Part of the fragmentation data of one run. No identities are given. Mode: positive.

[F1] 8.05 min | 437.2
437.2  100
380.3  7
367.7  7
376.9  6
393.9  6
324.9  6
348.5  6
395.9  6
229.4  5
259.2  5
266.9  5
96.7  5
437.3  5
251.5  5
410.3  5
414.2  5
344.6  4
297.9  4
315.9  4
399.8  4
320.4  4
142.0  4

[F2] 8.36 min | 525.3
525.3  100
375.4  15
424.4  15
444.9  13
466.8  12
391.0  12
456.8  11
458.1  11
151.3  11
333.4  11
375.7  10
467.1  10
525.1  10
466.4  9
448.2  9
525.2  9
227.0  9
505.1  9
319.9  9
376.9  9
344.4  8
501.4  6

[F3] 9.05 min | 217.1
217.1  100
111.3  9
187.1  9
184.3  8
57.8  8
176.9  8
116.9  7
114.0  7
166.6  7
159.0  6
160.0  6
159.1  6
215.1  6
72.8  6
186.3  6
59.7  5

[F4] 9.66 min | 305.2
305.2  100
162.0  12
170.9  10
245.9  10
259.2  10
282.9  10
236.9  10
220.4  10
202.4  9
260.7  9
218.4  9
234.0  9
303.2  9
249.1  9
275.8  9
75.8  8
161.0  8
276.5  8
305.1  8
292.1  8
303.1  8
141.0  8

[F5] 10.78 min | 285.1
285.1  100
283.2  21
217.1  15
231.0  15
285.3  15
105.1  13
195.1  12
195.4  12
61.7  12
149.1  12
213.1  12
91.8  11
106.1  11
122.1  11
83.8  11
142.0  11
227.9  11
245.9  10
153.2  10
215.1  10
259.2  10
225.8  10

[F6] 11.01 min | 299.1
299.1  100
147.8  10
209.2  8
253.9  8
191.9  7
204.3  7
137.1  7
179.1  7
219.1  7
259.9  7
275.8  7
283.2  7
297.2  7
207.1  6
217.4  6
108.4  6
124.9  6
297.2  6
277.9  6
299.0  6
257.0  6
211.1  6

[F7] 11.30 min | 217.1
217.1  100
217.1  10
175.0  7
144.1  6
136.7  6
105.9  6
115.6  6
129.1  6
125.0  6
193.9  5
198.0  5
86.9  5
56.5  5
191.1  5
217.4  5
164.8  5
60.1  4
47.4  4
67.2  4
81.4  4
123.1  4

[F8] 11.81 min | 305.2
305.2  100
305.3  14
256.3  14
152.4  10
52.8  9
131.9  8
232.5  8
188.9  7
171.1  7
303.1  7
179.1  7
182.9  7
245.9  7
173.7  7
237.9  7
70.1  7
207.1  7
246.9  7
286.3  7
111.2  7
130.1  7
184.9  7

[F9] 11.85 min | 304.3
304.3  100
256.3  18
205.0  11
181.3  9
257.3  9
274.6  9
114.2  9
208.9  9
61.6  9
171.5  9
174.6  9
270.7  8
286.9  8
58.3  8
56.3  8
124.6  8
235.1  8
113.2  7
114.9  7
262.5  7
295.8  7
119.2  7

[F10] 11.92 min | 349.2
349.2  100
250.2  16
94.6  9
306.5  9
311.2  9
321.6  9
125.1  8
201.4  8
311.1  8
205.1  8
269.1  8
281.9  8
289.0  8
293.3  8
98.0  7
262.1  7
282.4  7
329.3  7
338.4  7
268.6  7
302.9  7
313.9  6

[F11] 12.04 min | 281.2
281.2  100
279.1  21
279.2  13
183.9  11
215.9  11
172.1  10
265.9  10
151.1  10
108.8  10
183.1  9
232.9  9
133.2  9
153.0  9
239.6  9
254.0  9
276.9  9
67.6  9
275.1  9
163.9  9
198.1  9
281.4  9
192.9  8

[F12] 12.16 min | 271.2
271.2  100
271.1  18
254.9  14
128.9  14
259.0  11
221.1  11
64.4  11
158.0  10
248.9  10
107.5  10
53.6  9
271.3  9
230.9  9
55.5  9
177.0  8
248.0  8
84.5  8
229.1  8
230.0  8
271.0  8
164.1  8
243.2  7

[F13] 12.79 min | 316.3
316.3  100
273.1  11
268.0  8
209.2  8
181.5  8
316.0  7
231.2  7
289.4  7
106.1  6
293.9  6
316.2  6
214.9  6
232.9  6
151.0  6
213.8  6
275.9  6
296.3  6
146.5  6
306.9  6
145.1  6
253.3  6
273.2  6

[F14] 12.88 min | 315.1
315.1  100
300.1  34
315.2  15
296.3  14
181.1  10
168.0  9
62.2  9
68.1  9
272.1  9
252.4  9
60.1  8
313.2  8
70.9  8
288.6  8
292.9  8
175.1  8
241.6  8
260.0  7
266.4  7
292.6  7
209.9  7
313.4  7

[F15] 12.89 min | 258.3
256.3  100
207.6  55
164.2  55
204.3  50
173.9  39
125.1  38
216.8  37
199.5  35
212.1  35
122.9  34
106.3  33
185.9  33
258.1  33
74.3  31
171.2  31
131.9  31
61.2  30
185.2  30
238.9  30

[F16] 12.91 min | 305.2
305.2  100
138.9  7
190.1  7
289.3  7
263.0  7
91.9  7
245.1  7
305.3  6
84.6  6
233.0  6
242.6  6
143.8  6
220.1  6
154.4  5
180.9  5
227.0  5
281.9  5
121.8  5
143.9  5
162.9  5
152.5  5
186.0  5

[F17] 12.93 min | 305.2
305.2  100
245.1  12
203.2  8
230.9  7
276.0  6
115.0  5
255.5  5
76.2  5
229.2  5
212.2  5
305.1  5
52.8  5
156.9  5
165.0  5
280.9  5
127.9  5
209.1  5
211.0  5
223.8  4
285.9  4
190.9  4
125.5  4

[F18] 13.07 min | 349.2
349.2  100
104.8  7
346.2  7
289.0  6
141.6  6
347.2  6
317.2  6
184.1  6
232.4  6
289.2  6
305.4  6
347.3  6
340.4  6
105.1  5
222.5  5
245.2  5
293.2  5
174.4  5
73.7  5
243.4  5
287.3  5
297.9  5

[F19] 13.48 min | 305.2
305.2  100
249.2  14
263.9  6
273.9  6
305.3  6
55.3  6
157.1  6
185.0  6
167.1  5
181.2  5
192.5  5
151.1  5
291.7  5
226.9  5
178.3  5
219.4  5
293.8  5
221.9  5
74.1  5
148.4  5
221.0  5
263.1  5

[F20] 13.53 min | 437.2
437.2  100
437.1  4
421.4  3
437.4  3
203.7  3
391.3  2
267.6  2
386.9  2
339.1  2
233.0  2
346.4  2
354.8  2
113.1  2
188.1  2
339.3  2
397.3  2
369.9  2
382.2  2
425.7  2
301.4  2
324.1  2
395.2  2

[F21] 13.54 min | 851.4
437.2  100
438.2  43
439.2  10
808.0  6
306.9  5
289.0  5
166.0  5
439.1  5
437.9  4
247.0  4
435.8  4
438.3  4
375.9  4
380.1  4
346.6  4
270.1  4
367.6  4
807.9  4
226.9  4
437.1  4
732.0  4
410.7  4

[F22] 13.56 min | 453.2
453.2  100
343.0  10
211.3  8
313.9  8
311.3  8
453.1  8
145.5  7
336.0  7
307.9  7
288.1  6
162.8  6
451.4  6
153.1  6
305.8  6
398.9  6
433.4  6
436.3  6
249.2  6
358.0  6
237.2  6
453.2  6
239.2  4

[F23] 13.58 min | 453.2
453.2  100
239.2  14
135.1  11
145.8  9
102.4  9
238.1  9
285.6  9
119.1  8
163.1  8
311.3  8
377.0  8
128.9  8
149.1  8
366.9  8
239.1  8
415.9  8
451.3  8
367.8  7
259.8  7
439.3  7
452.8  7
266.2  7

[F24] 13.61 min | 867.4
453.2  100
454.2  34
455.2  18
456.2  5
844.4  3
784.8  3
437.2  3
290.0  3
126.8  3
392.0  3
455.1  3
452.4  3
258.7  3
266.7  3
290.5  3
348.1  2
118.8  2
165.3  2
409.6  2
320.4  2
348.0  2
360.8  2

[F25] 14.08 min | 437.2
437.2  100
421.4  12
372.7  8
343.1  7
404.0  7
128.9  6
165.1  6
239.0  6
288.9  6
252.4  6
303.1  6
392.2  6
365.9  5
230.1  5
398.0  5
437.1  5
296.4  5
349.8  5
434.4  5
46.1  5
249.1  5
152.1  5

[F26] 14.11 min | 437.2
437.2  100
422.4  9
421.4  9
437.3  8
421.4  8
390.5  7
370.8  6
435.2  6
264.9  6
189.4  5
394.4  5
226.0  5
305.9  5
52.5  5
227.0  5
391.9  5
185.1  5
245.1  5
245.7  5
302.9  5
395.8  5
406.8  5

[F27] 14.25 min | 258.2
258.2  100
240.2  92
64.5  42
236.9  42
137.2  40
48.7  39
189.9  37
221.8  35
224.5  33
215.9  31
241.2  31
210.4  31
69.0  30
240.2  30
70.3  29
64.6  29
203.9  29
228.5  28
234.4  28
199.9  27
226.9  27
233.9  27

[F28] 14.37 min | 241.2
241.2  100
239.2  26
228.4  9
163.1  8
228.4  7
241.0  7
201.0  7
145.9  7
192.1  7
214.4  7
223.2  7
209.1  7
192.7  6
49.3  6
202.9  6
179.0  6
52.3  6
90.9  6
103.0  6
144.5  6
186.0  6
121.1  5

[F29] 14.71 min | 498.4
498.4  100
236.2  26
498.3  9
480.4  6
481.4  4
237.2  3
184.1  3
238.2  3
180.8  3
496.3  3
63.2  3
214.1  2
226.9  2
212.5  2
123.2  2
473.6  2
227.0  2
236.1  2
304.5  2
360.8  2
145.1  2
185.1  2

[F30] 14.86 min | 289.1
289.2  100
233.1  39
251.1  13
179.0  12
207.9  11
220.9  11
209.9  11
287.2  11
84.0  11
228.1  10
178.0  10
202.9  10
169.3  10
225.9  10
178.0  9
217.9  9
265.9  9
172.6  9
177.0  9
160.1  8
287.1  8
88.2  8

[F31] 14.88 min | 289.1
289.2  100
233.1  37
154.7  8
121.0  8
255.1  7
264.7  7
287.1  7
135.1  7
208.6  7
235.9  7
287.2  6
251.1  6
234.1  6
220.9  6
289.1  6
177.0  6
251.1  6
289.0  6
124.6  5
284.9  5

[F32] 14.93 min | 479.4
479.4  100
461.4  21
421.4  14
462.4  14
423.4  11
423.4  8
205.6  7
316.6  7
449.8  7
322.3  7
368.1  7
216.1  7
387.1  7
364.2  6
321.3  6
431.2  6
225.1  6
321.4  6
144.1  6
463.4  6
101.0  6
364.3  6

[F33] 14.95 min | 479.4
479.4  100
321.3  15
461.4  12
462.4  9
322.3  9
477.4  8
321.3  7
133.1  7
355.3  7
431.7  7
391.0  7
209.1  6
419.3  6
437.8  6
419.4  6
298.5  6
360.1  6
433.1  6
461.3  6
170.1  6
238.6  6
263.2  6

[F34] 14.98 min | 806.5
806.5  100
263.2  10
242.9  10
336.9  10
636.2  9
212.1  8
430.9  8
525.3  8
193.0  8
243.0  8
721.0  8
778.5  8
373.0  7
107.8  7
692.3  7
446.9  7
561.2  7
147.0  7
371.2  7
742.3  7
541.4  7
95.1  7

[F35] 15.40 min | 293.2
149.0  100
293.2  16
230.0  14
160.1  8
119.8  8
291.2  8
187.1  8
49.0  7
163.4  7
47.4  7
56.8  7
293.2  7
167.0  7
235.1  7
121.1  6
131.5  6
263.6  6
273.0  6
94.3  6
291.1  6
293.1  6
83.6  6

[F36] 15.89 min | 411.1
411.1  100
411.4  10
411.3  9
199.0  6
244.4  6
411.0  5
219.2  5
228.2  5
293.9  5
206.2  5
292.2  5
223.8  4
76.7  4
205.2  4
288.2  4
177.2  4
193.2  4
261.2  4
266.9  4
366.4  4
344.8  4
377.3  4

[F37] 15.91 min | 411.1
411.1  100
411.4  7
359.6  5
371.2  5
388.2  5
183.3  5
176.0  5
198.6  5
410.8  5
204.7  4
285.0  4
306.3  4
160.1  4
411.3  4
385.7  4
199.0  4
280.0  4
325.1  4
196.8  4
247.2  4
391.2  4
163.1  4

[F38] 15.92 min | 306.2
306.2  100
149.0  67
48.2  18
251.0  16
283.1  16
230.3  16
52.8  15
84.2  15
150.2  15
85.1  15
288.5  15
285.1  13
233.6  13
124.9  13
173.6  13
192.4  13
93.0  13
258.5  13
114.0  12
137.0  12
145.6  12
304.2  12

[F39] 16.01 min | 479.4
479.4  100
461.4  61
462.4  39
421.4  27
422.4  26
125.1  22
479.3  18
463.4  17
269.0  13
152.4  11
181.9  11
171.0  11
191.4  11
225.1  11
117.1  11
200.9  10
324.3  10
183.1  10
238.9  10
476.4  9
369.0  9
431.0  9

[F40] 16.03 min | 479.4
479.4  100
461.4  47
462.4  32
421.4  13
321.3  11
422.4  10
477.4  8
157.5  6
125.1  5
477.3  5
167.1  5
224.1  5
365.3  5
331.6  4
479.2  4
361.6  4
430.6  4
226.1  4
148.3  4
244.9  4
251.9  4
337.1  4

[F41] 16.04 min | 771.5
771.5  100
495.4  14
493.8  9
494.3  9
643.7  9
495.4  8
135.0  8
214.9  8
607.1  8
700.8  8
201.0  7
498.3  7
768.5  7
540.4  7
727.0  7
130.0  7
445.8  7
492.4  7
503.0  7
159.0  6
422.0  6
301.1  5

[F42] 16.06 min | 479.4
479.4  100
461.4  67
421.4  21
462.4  12
441.3  10
225.1  8
422.4  7
321.3  6
338.5  6
279.6  6
286.0  6
423.4  6
479.6  6
318.3  6
430.3  6
235.1  6
476.4  6
147.1  6
219.2  6
477.3  6
188.1  5
251.1  5

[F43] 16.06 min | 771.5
771.5  100
768.8  7
431.3  7
495.3  7
733.4  7
768.2  6
508.3  6
383.1  6
573.9  6
184.1  6
345.0  6
498.2  6
678.7  5
611.3  5
301.1  5
489.3  5
261.1  5
728.9  5
541.9  5
570.9  5
771.7  5
421.2  5

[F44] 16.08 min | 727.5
727.5  100
685.4  10
449.4  8
187.1  7
439.1  7
686.4  7
249.1  7
625.1  6
315.1  6
501.0  6
266.0  6
105.6  6
524.8  6
287.1  5
658.1  5
715.6  5
356.7  5
564.8  5
613.8  5
489.1  5
679.0  5
686.0  5

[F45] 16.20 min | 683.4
683.4  100
683.2  3
683.1  3
223.0  2
127.0  2
280.9  2
633.3  2
421.2  2
634.0  2
342.8  2
613.6  2
673.5  2
406.3  2
468.3  2
547.6  2
612.7  2
683.6  2
625.4  2
599.3  2
679.4  2
238.9  2
258.2  2

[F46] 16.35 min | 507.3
507.3  100
469.3  12
381.2  9
421.2  9
276.7  7
458.3  7
505.4  7
504.3  7
221.2  7
475.0  7
208.1  6
141.6  6
155.1  6
246.1  6
505.8  6
504.8  6
159.0  5
505.3  5
101.5  5
184.1  5
227.0  5
463.0  5

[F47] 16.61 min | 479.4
479.4  100
461.4  28
225.1  13
462.4  10
421.4  8
125.1  7
423.4  7
477.4  5
456.9  5
405.3  5
424.4  4
222.2  4
321.3  4
151.1  4
438.1  4
463.8  4
475.7  4
433.3  4
477.2  4
376.6  3
404.7  3
479.3  3

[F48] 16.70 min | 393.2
393.2  100
391.3  11
393.3  10
393.3  9
162.9  8
227.0  7
358.2  7
140.1  6
180.1  6
304.9  6
351.4  6
391.2  6
390.1  6
317.3  6
168.9  6
100.9  6
191.0  6
373.2  6
185.0  5
393.0  5
126.1  5
323.1  5

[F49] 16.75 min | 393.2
393.2  100
393.3  17
390.3  11
163.2  10
379.1  8
335.2  8
255.1  7
71.2  7
179.1  7
259.3  7
324.8  7
157.9  7
242.4  7
242.9  7
80.4  7
140.0  6
313.1  6
95.5  6
259.0  6
391.3  6
135.1  6
359.3  6

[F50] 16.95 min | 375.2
375.3  100
309.2  16
310.2  8
338.4  6
297.3  6
373.2  6
242.1  6
297.3  6
99.0  5
373.2  5
306.2  5
335.2  5
330.2  5
121.1  5
172.5  5
352.3  5
372.3  5
175.6  4
275.7  4
355.1  4
113.6  4
309.3  4

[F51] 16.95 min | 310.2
310.2  100
165.1  39
69.4  20
197.9  19
101.5  17
263.1  17
93.6  15
149.0  15
310.3  15
279.0  15
282.2  15
50.3  15
193.0  15
196.6  14
308.2  14
134.5  14
308.1  14
68.0  13
97.1  13
125.2  13
151.0  13
221.2  13

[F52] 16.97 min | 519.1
187.0  100
173.0  28
337.1  18
188.0  11
205.0  10
165.1  8
519.3  7
174.0  6
309.4  6
109.9  6
253.8  6
355.1  6
95.9  5
373.1  5
100.7  5
180.5  5
286.2  5
375.0  5
173.0  5
195.1  5
517.4  5
141.8  4

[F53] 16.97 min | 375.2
375.2  100
309.2  26
86.8  10
173.3  10
310.2  10
138.3  9
151.3  9
128.0  9
155.1  9
315.2  9
373.2  9
214.1  8
276.7  8
163.8  8
283.1  8
305.2  8
375.3  8
268.0  8
306.8  8
232.1  8
136.5  8
333.2  8

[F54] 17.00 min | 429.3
429.3  100
427.3  12
367.3  8
127.1  8
129.8  8
163.0  8
147.1  7
187.1  7
411.4  7
391.2  7
246.8  7
247.1  7
394.8  7
203.0  6
308.0  6
309.3  6
339.9  6
217.0  6
327.0  6
188.9  6
210.2  6
389.0  6

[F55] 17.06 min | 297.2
297.2  100
165.1  14
283.2  7
140.1  7
166.1  7
218.5  6
162.9  6
241.0  6
210.3  6
278.0  6
295.2  6
227.0  5
151.0  5
78.7  5
118.0  5
122.2  5
199.0  5
255.9  5
235.2  5
297.0  5
258.5  5
290.4  5

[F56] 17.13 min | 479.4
479.4  100
461.4  40
462.4  34
421.4  24
321.3  19
423.4  18
477.3  15
422.3  13
441.3  12
400.2  11
461.9  10
479.3  10
435.2  9
479.2  9
373.2  9
479.5  9
463.4  9
418.2  8
476.7  8
275.3  8
301.0  8
413.6  8

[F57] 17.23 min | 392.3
392.3  100
375.3  45
145.1  45
221.2  41
392.2  41
176.7  40
346.3  39
374.3  39
238.2  37
201.2  36
305.2  36
389.3  36
251.2  34
273.7  33
313.3  32
390.2  31
221.8  30
222.2  29
373.4  29
223.1  28
326.9  28
80.3  28

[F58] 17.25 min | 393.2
393.2  100
393.3  11
277.2  10
372.2  8
276.2  7
211.5  7
177.2  7
147.0  7
391.2  7
101.9  7
155.7  7
234.0  7
152.1  7
236.2  7
252.2  6
276.2  6
221.2  6
245.5  6
327.5  6
194.1  6
206.2  6
313.5  6

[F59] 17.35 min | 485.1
485.1  100
441.3  8
207.6  7
113.1  7
466.4  7
338.1  6
376.4  6
301.3  6
346.9  6
399.3  6
418.7  6
349.2  6
467.4  6
485.4  6
289.6  5
482.3  5
466.4  5
146.1  5
202.9  5
359.2  5
289.0  5
324.2  5

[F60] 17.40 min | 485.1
485.1  100
485.3  5
483.3  4
482.3  4
441.3  3
482.4  3
483.4  3
482.9  3
455.6  3
72.2  3
174.0  2
485.3  2
313.5  2
412.2  2
421.4  2
270.2  2
485.3  2
126.0  2
461.1  2
466.4  2
249.2  2
429.3  2

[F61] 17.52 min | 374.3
374.3  100
305.2  11
374.4  10
188.1  8
176.5  8
306.9  8
372.3  7
372.2  6
336.5  6
219.8  6
372.3  6
374.2  6
193.1  6
309.2  5
216.9  5
217.1  5
239.0  5
372.2  5
219.0  5
223.7  5
315.2  5
325.0  5

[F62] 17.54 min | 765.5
765.5  100
762.5  17
566.9  12
166.1  11
763.5  11
699.0  9
742.5  9
307.2  8
561.5  8
252.9  8
288.6  8
765.4  8
173.1  8
683.9  8
726.7  8
761.6  8
227.0  8
513.9  8
719.3  8
503.4  7
415.3  7
683.9  7

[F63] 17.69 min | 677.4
677.4  100
180.1  8
606.9  8
633.4  8
659.3  8
311.8  8
445.4  7
675.7  7
608.3  7
375.1  7
632.5  7
173.1  7
201.0  7
471.5  7
525.3  7
367.3  6
404.9  6
583.8  6
569.6  6
259.2  6
362.9  6
475.5  6

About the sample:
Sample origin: Peltigera hymenina (lichen)
Instrument: maXis
This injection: extract: 50:50 acetonitrile/water; material: lichen surface scrape; method: UHPLC C18, Maxis Q-TOF, positive ESI
Study: Peltigera sp Lichen Average Surface Scrape
